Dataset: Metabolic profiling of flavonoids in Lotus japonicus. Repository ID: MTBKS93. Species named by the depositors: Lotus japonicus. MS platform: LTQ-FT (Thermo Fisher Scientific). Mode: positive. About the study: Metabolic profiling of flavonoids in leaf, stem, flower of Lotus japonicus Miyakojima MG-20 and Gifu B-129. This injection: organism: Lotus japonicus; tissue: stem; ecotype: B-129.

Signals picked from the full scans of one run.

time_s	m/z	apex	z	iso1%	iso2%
1740	681.1840	1.0e4	-	-	-
1740	404.2224	9.1e3	-	-	-
1741	641.1712	2.8e4	-	-	-
1742	1219.3336	2.2e4	1	71	-
1742	578.2266	1.1e4	-	-	-
1743	374.1447	2.7e4	-	-	-
1743	379.6108	2.7e4	2	26	-
1743	309.9975	1.8e4	-	-	-
1743	603.2914	1.4e4	-	-	-
1743	591.1831	1.2e4	-	-	-
1743	969.2895	8.6e3	2	118	-
1746	235.1804	2.6e4	-	-	-
1746	287.0548	1.6e4	-	-	-
1746	253.0770	9.2e3	-	-	-
1746	216.5559	2.1e4	2	14	-
1746	297.5814	1.7e4	2	41	-
1746	379.1211	9.8e3	-	-	-
1747	297.5835	2.5e4	2	28	-
1747	404.1553	2.3e4	-	-	-
1747	216.5571	2.1e4	2	15	-
1747	756.7177	1.5e4	1	40	-
1747	777.6966	1.1e4	-	-	-
1747	216.5545	1.1e4	2	29	-
1748	426.1372	2.1e4	1	20	-
1748	252.7368	1.1e4	3	51	-
1749	812.9906	2.0e4	1	28	-
1749	434.1094	1.1e4	-	-	-
1750	818.9821	2.3e4	-	-	-
1750	767.7084	1.4e4	1	27	-
1750	620.2451	1.0e4	-	-	-
1751	422.1957	3.3e4	1	22	-
1751	1154.2976	2.9e4	1	71	-
1751	1365.4920	1.9e4	1	75	28
1751	811.1377	1.8e4	1	35	-
1751	784.1790	1.7e4	2	88	-
1751	1178.4080	1.6e4	1	47	-
1751	865.1375	1.2e4	1	35	-
1751	801.1826	1.0e4	-	-	-
1751	767.7185	8.7e3	1	45	-
1752	249.2059	1.9e4	-	-	-
1752	418.5998	1.3e4	-	-	-
1752	776.1709	1.0e4	2	69	-
1752	1176.3910	1.0e4	1	74	-
1752	857.1430	9.1e3	-	-	-
1752	426.5861	9.1e3	-	-	-
1752	977.7660	8.7e3	2	83	-
1753	777.1951	2.2e4	-	-	-
1753	819.1321	1.5e4	1	34	40
1753	810.1301	1.1e4	-	-	-
1753	1188.5214	8.8e3	2	150	-
1754	271.1879	2.3e4	-	-	-
1754	469.1679	1.1e4	-	-	-
1754	841.1714	1.0e4	-	-	-
1755	420.1798	3.1e4	-	-	-
1758	556.2387	3.2e4	1	29	-
1758	561.1939	1.6e4	1	30	-
1758	454.1163	9.0e3	-	-	-
1759	521.2017	2.1e4	1	27	-
1759	573.2289	1.1e4	1	24	-
1761	235.1803	2.2e4	1	12	-
1762	271.1878	2.7e4	-	-	-
1763	443.1309	1.8e4	2	42	-
1763	454.1553	1.7e4	-	-	-
1763	454.1218	1.5e4	2	42	-
1763	340.1601	1.4e4	-	-	-
1764	308.0005	1.8e4	-	-	-
1765	743.2022	3.4e4	1	32	11
1765	235.1803	1.9e4	-	-	-
1765	309.9976	1.5e4	-	-	-
1767	249.2058	1.8e4	-	-	-
1768	586.2337	2.1e4	1	23	-
1770	413.2144	3.4e4	1	22	-
1770	569.2073	2.4e4	1	23	-
1770	591.1891	1.7e4	1	20	-
1771	307.0924	1.3e4	-	-	-
1771	271.1877	2.2e4	-	-	-
1771	301.0705	1.2e4	-	-	-
1771	792.2730	9.6e3	1	37	-
1772	370.1106	3.4e4	-	-	-
1772	870.2651	2.5e4	1	40	-
1772	787.2284	2.5e4	1	40	-
1772	760.3355	1.7e4	1	49	-
1772	892.2469	1.6e4	1	48	-
1772	749.1691	9.2e3	-	-	-
1773	465.1311	1.1e4	-	-	-
1775	235.1803	2.4e4	-	-	-
1775	309.9975	2.1e4	-	-	-
1775	231.5628	2.1e4	2	31	-
1775	249.2058	1.9e4	-	-	-
1776	387.2012	2.6e4	1	24	-
1776	231.5599	1.8e4	2	37	-
1776	481.1338	9.3e3	-	-	-
1776	503.1156	9.0e3	-	-	-
1777	573.2288	1.1e4	-	-	-
1778	627.1554	1.1e4	-	-	-
1779	939.1707	8.7e3	-	-	-
1780	952.1693	1.0e4	-	-	-
1780	301.0705	1.0e4	-	-	-
1780	586.2128	9.8e3	-	-	-
1781	443.1256	3.6e4	2	43	-
1781	940.1789	2.2e4	1	47	15
1781	308.0004	1.8e4	-	-	-
1781	295.4235	1.7e4	3	44	-
1781	454.1163	1.7e4	2	43	-
1781	295.4212	1.5e4	3	53	-
1781	295.4188	1.3e4	3	50	-
1781	930.2246	1.0e4	-	-	-
1781	470.5938	9.9e3	2	40	-
1782	462.6076	2.7e4	2	72	-
1782	948.1736	1.8e4	1	48	51
1782	924.2177	1.5e4	1	54	-
1782	905.2338	1.3e4	2	76	-
1783	603.2394	2.6e4	1	32	-
1783	295.4245	1.6e4	3	33	-
1783	433.1127	1.0e4	-	-	-
1784	608.1945	1.0e4	-	-	-
1784	716.2028	9.5e3	-	-	-
1784	421.1752	9.0e3	-	-	-
1785	929.0923	1.6e4	-	-	-
1785	404.1495	1.6e4	-	-	-
1785	784.1859	1.1e4	1	52	-
1785	664.1812	8.8e3	2	65	-
1786	1082.6054	1.8e4	3	159	-
1786	861.2216	9.5e3	-	-	-
1787	928.6637	3.3e4	-	-	-
1787	928.5208	2.9e4	-	-	-
1787	928.8072	1.8e4	-	-	-
1787	927.9489	1.4e4	-	-	-
1787	377.1453	8.7e3	-	-	-
1788	928.0917	2.7e4	-	-	-
1788	1082.4389	1.3e4	3	200	-
1789	928.9495	1.6e4	-	-	-
1790	928.3779	3.1e4	-	-	-
1790	832.3228	2.4e4	1	38	-
1790	231.5625	2.0e4	-	-	-
1790	837.2777	1.0e4	-	-	-
1790	635.2332	9.5e3	-	-	-
1791	249.2058	2.0e4	1	13	-
1792	376.0379	3.2e4	-	-	-
1792	271.1878	2.8e4	-	-	-
1792	308.0004	1.8e4	-	-	-
1792	830.2421	1.2e4	1	19	-
1796	561.1940	1.1e4	1	26	-
1797	556.2386	1.7e4	1	34	-
1798	235.1803	1.8e4	-	-	-
1799	603.2393	3.0e4	1	26	-
1799	307.0923	1.4e4	-	-	-
1800	608.1946	1.3e4	1	32	-
1801	586.2127	9.3e3	1	23	-
1802	651.2491	2.3e4	-	-	-
1803	557.1974	2.3e4	1	29	-
1803	562.1528	1.0e4	-	-	-
1803	307.0924	9.5e3	-	-	-
1804	851.2207	3.3e4	1	42	9
1804	784.1860	2.9e4	1	30	-
1804	548.1608	1.4e4	-	-	-
1804	565.1872	1.2e4	-	-	-
1804	409.1104	1.1e4	-	-	-
1806	570.1426	3.3e4	1	27	-
1808	271.1878	2.5e4	1	16	-
1808	476.1760	2.3e4	1	25	-
1808	249.2057	2.1e4	-	-	-
1808	481.1313	1.7e4	1	22	-
1808	308.0004	1.4e4	1	17	103
1809	235.1803	2.0e4	-	-	-
1809	437.1077	1.9e4	1	22	-
1809	848.2808	1.3e4	1	50	-
1812	376.0379	3.0e4	-	-	-
1812	1095.3173	8.7e3	1	54	-
1813	435.1519	8.8e3	2	40	-
1815	309.9974	1.4e4	-	-	-
1816	580.1657	2.3e4	1	27	-
1816	926.2372	1.2e4	1	47	-
1817	787.2285	1.3e4	1	38	-
1818	751.1498	1.1e4	-	-	-
1820	578.2076	2.8e4	1	23	-
1820	235.1803	2.2e4	-	-	-
1820	843.2181	2.2e4	1	41	-
1821	1065.3067	1.8e4	1	61	20
1821	562.1529	1.2e4	1	34	-
1821	583.1637	1.1e4	1	32	-
1821	540.6120	1.0e4	-	-	-
1822	271.1878	2.6e4	1	13	-
1822	557.1973	3.0e4	1	30	-
1822	838.3832	2.3e4	1	36	-
1822	681.2762	9.2e3	1	39	-
1824	308.0004	1.5e4	-	-	-
1824	928.3068	1.3e4	1	48	-
1824	548.1970	1.2e4	1	25	-
1824	950.2883	1.1e4	1	51	-
1825	375.1260	2.6e4	1	18	-
1825	587.2079	1.5e4	1	29	-
1825	380.0321	1.3e4	-	-	-
1826	309.9975	1.5e4	-	-	-
1826	413.1417	8.8e3	-	-	-
1827	370.1707	3.0e4	1	12	-
1827	408.1863	1.0e4	-	-	-
1827	564.1708	9.4e3	-	-	-
1830	843.2549	3.7e4	1	41	15
1831	520.2022	3.0e4	1	19	-
1831	865.2362	1.9e4	1	42	11
1831	485.1651	1.7e4	1	26	-
1832	525.1576	2.4e4	1	28	-
1832	697.1607	1.1e4	1	33	-
1834	788.2601	2.6e4	1	42	-
1834	700.2806	2.0e4	1	29	-
1834	421.6099	1.0e4	2	28	-
1834	793.2154	9.9e3	1	47	-
1835	865.2001	2.1e4	1	38	-
1835	897.1371	8.7e3	1	37	-
1836	870.3017	2.3e4	1	43	10
1837	271.1878	2.6e4	-	-	-
1839	411.1987	1.1e4	1	25	-
1840	308.0004	1.6e4	-	-	-
1840	818.2703	1.0e4	1	48	-
1841	271.1878	2.9e4	-	-	-
1841	309.9974	1.8e4	-	-	-
1843	431.1203	2.2e4	2	46	-
1843	884.2213	1.8e4	1	37	-
1843	431.1153	9.8e3	2	38	-
1846	895.2465	1.3e4	1	42	-
1847	873.2648	3.4e4	1	37	12
1847	376.0379	3.3e4	-	-	-
1847	500.1395	1.3e4	1	31	-
1848	249.2058	1.9e4	-	-	-
1848	587.2080	1.7e4	-	-	-
1851	572.1969	9.0e3	-	-	-
1852	308.0004	1.6e4	-	-	-
1852	886.2601	9.1e3	1	41	-
1853	309.9975	1.6e4	-	-	-
1854	376.0379	3.3e4	-	-	-
1854	605.2185	2.3e4	-	-	-
1854	434.1161	1.9e4	-	-	-
1855	375.1260	3.3e4	1	22	-
1856	422.2384	1.2e4	-	-	-
1857	906.2626	1.0e4	1	38	-
1858	757.2179	1.4e4	1	43	-
1858	884.2812	1.3e4	1	44	-
1858	569.2075	1.1e4	1	26	-
1858	749.1536	1.0e4	1	29	-
1860	776.2964	1.4e4	1	37	-
1861	1097.3320	1.0e4	1	61	-
1863	249.2058	2.0e4	1	21	-
1863	433.1063	1.2e4	-	-	-
1864	1475.3880	3.0e4	1	74	28
1864	242.4044	1.2e4	3	34	-
1864	765.1643	9.2e3	1	36	-
1865	363.6008	2.3e4	2	29	-
1865	364.1060	1.7e4	-	-	-
1865	242.4025	9.4e3	3	44	-
1865	242.4014	9.1e3	3	45	-
1866	376.0379	3.1e4	-	-	-
1866	235.1803	2.2e4	1	17	-
1866	309.9975	1.7e4	1	16	34
1866	242.4051	1.0e4	3	41	-
1867	378.0350	3.5e4	-	-	-
1867	308.0005	1.8e4	-	-	-
1868	421.6280	9.8e3	-	-	-
1868	304.6406	8.9e3	-	-	-
1871	378.0349	2.9e4	-	-	-
1872	406.2434	3.1e4	1	28	-
1872	411.1987	2.4e4	1	25	-
1873	802.3266	1.4e4	1	42	-
1874	654.1594	1.5e4	1	24	-
1875	434.1655	1.6e4	-	-	-
1878	958.3172	3.2e4	1	46	13
1878	980.2994	1.7e4	1	43	-
1878	446.1656	9.4e3	1	25	-
1879	741.2230	1.5e4	1	43	-
1882	403.1573	1.4e4	1	22	-
1882	779.1996	1.0e4	-	-	-
1883	398.2019	2.3e4	1	21	-
1889	305.5805	2.0e4	2	21	-
1889	550.1764	1.8e4	1	24	-
1889	449.1076	1.3e4	1	21	-
1889	1243.2937	1.1e4	1	61	35
1889	305.5781	9.6e3	2	25	-
1892	235.1803	2.3e4	-	-	-
1892	308.0004	1.6e4	1	17	92
1892	421.6280	1.2e4	2	38	-
1893	428.1525	1.6e4	1	22	-
1894	423.1972	1.9e4	1	19	-
1894	606.2025	1.1e4	-	-	-
1894	406.1706	1.0e4	-	-	-
1894	908.2423	8.9e3	1	40	-
1895	473.1051	1.6e4	-	-	-
1895	515.2096	9.1e3	-	-	-
1896	579.1706	1.1e4	-	-	-
1897	376.0379	3.4e4	1	19	-
1897	670.2911	1.9e4	1	28	-
1897	451.1234	1.6e4	1	27	-
1897	345.1443	1.4e4	-	-	-
1898	555.1705	2.2e4	1	28	-
1898	235.1803	1.9e4	-	-	-
1900	480.1601	8.7e3	-	-	-
1901	249.2058	1.9e4	-	-	-
1902	480.1606	1.1e4	-	-	-
1902	668.2757	1.1e4	-	-	-
1903	774.2808	2.4e4	1	36	-
1903	557.1974	1.5e4	-	-	-
1904	779.2360	1.4e4	1	39	-
1904	465.1025	1.1e4	1	32	-
1904	672.2495	1.0e4	1	30	-
1905	378.0350	3.5e4	-	-	-
1906	749.1893	3.1e4	1	47	-
1906	363.6044	1.2e4	2	35	-
1907	863.2205	1.1e4	1	42	-
1908	249.2058	1.9e4	-	-	-
1908	841.2388	1.6e4	1	46	-
1911	271.1878	2.8e4	-	-	-
1911	203.7215	2.0e4	3	29	-
1911	203.7193	1.5e4	3	37	-
1912	306.0795	1.1e4	2	28	-
1912	935.2097	1.1e4	2	86	-
1912	1283.2261	1.0e4	1	51	41
1912	1275.2310	1.0e4	1	83	-
1913	1221.3123	2.4e4	1	58	26
1913	203.7201	1.6e4	3	24	-
1913	630.1338	1.4e4	2	67	-
1913	638.1200	1.3e4	2	55	-
1913	1219.4324	8.8e3	1	69	-
1914	376.0379	3.5e4	-	-	-
1914	540.1710	1.2e4	1	28	-
1915	309.9975	1.9e4	-	-	-
1915	723.2465	1.1e4	1	39	-
1915	366.0839	9.5e3	-	-	-
1916	718.2912	2.1e4	1	29	-
1916	1329.3673	9.9e3	1	74	31
1916	683.2543	9.4e3	1	29	-
1918	235.1803	2.2e4	-	-	-
1918	411.1398	9.7e3	-	-	-
1920	410.2019	3.4e4	1	17	-
1920	821.2101	2.2e4	1	38	16
1920	393.1755	2.0e4	1	21	-
1922	415.1573	2.7e4	1	18	-
1922	419.2499	1.0e4	-	-	-
1926	908.2419	1.2e4	1	39	-
1927	308.0005	1.7e4	-	-	-
1927	309.9975	1.6e4	-	-	-
1928	475.1709	2.9e4	1	27	-
1929	522.1815	1.0e4	-	-	-
1929	615.3219	9.9e3	-	-	-
1930	557.1974	1.0e4	1	24	-
1931	249.2059	1.8e4	-	-	-
1934	271.1878	3.0e4	-	-	-
1934	235.1802	2.1e4	-	-	-
1935	857.2700	2.8e4	1	46	13
1935	308.0004	1.5e4	-	-	-
1935	757.2180	1.3e4	1	36	-
1935	879.2521	1.2e4	1	38	-
1939	363.1548	1.5e4	-	-	-
1939	749.1893	1.0e4	1	36	-
1941	463.1233	2.2e4	1	24	-
1942	308.0005	1.5e4	-	-	-
1943	480.1607	1.0e4	-	-	-
1944	309.9973	1.6e4	-	-	-
1945	635.2541	1.0e4	1	35	-
1946	595.1654	1.1e4	1	34	-
1947	774.2809	1.6e4	1	33	-
1949	309.9975	1.7e4	-	-	-
1950	811.9185	1.4e4	-	-	-
1951	249.2058	2.0e4	1	17	-
1952	918.3226	2.8e4	1	39	12
1952	844.2861	1.4e4	1	44	-
1952	923.2782	9.5e3	1	46	-
1953	721.2335	1.2e4	1	47	-
1953	757.2180	9.2e3	1	45	-
1954	896.2809	2.7e4	1	42	14
1954	918.2628	2.5e4	1	40	17
1954	608.1948	8.9e3	-	-	-
1955	668.2755	2.2e4	1	25	-
1955	603.2392	1.9e4	1	33	-
1956	376.0379	3.1e4	-	-	-
1956	649.2674	3.0e4	1	29	-
1957	644.3120	2.8e4	1	43	-
1957	784.2652	2.3e4	1	36	9
1957	710.2586	1.1e4	1	28	-
1958	852.2184	1.1e4	1	37	-
1959	642.2389	1.1e4	1	34	-
1960	774.2445	1.8e4	1	42	-
1961	779.1997	1.3e4	1	30	-
1961	497.1991	1.1e4	-	-	-
1962	514.2182	1.1e4	1	29	-
1962	492.2439	9.3e3	-	-	-
1963	819.2313	1.3e4	1	48	-
1963	457.2067	8.6e3	-	-	-
1964	550.2427	1.7e4	1	29	-
1964	562.2127	1.3e4	1	32	-
1964	578.2817	1.2e4	-	-	-
1966	548.2336	2.7e4	1	31	7
1966	513.1964	2.4e4	1	23	-
1966	553.1888	1.9e4	1	23	-
1966	531.2070	1.0e4	1	26	-
1967	922.2601	2.1e4	1	52	-
1968	271.1877	2.8e4	-	-	-
1968	393.1752	1.3e4	1	25	-
1968	804.2550	1.2e4	1	32	-
1969	415.1573	2.2e4	1	17	-
1969	410.2018	1.4e4	1	22	-
1970	857.2701	3.2e4	1	52	17
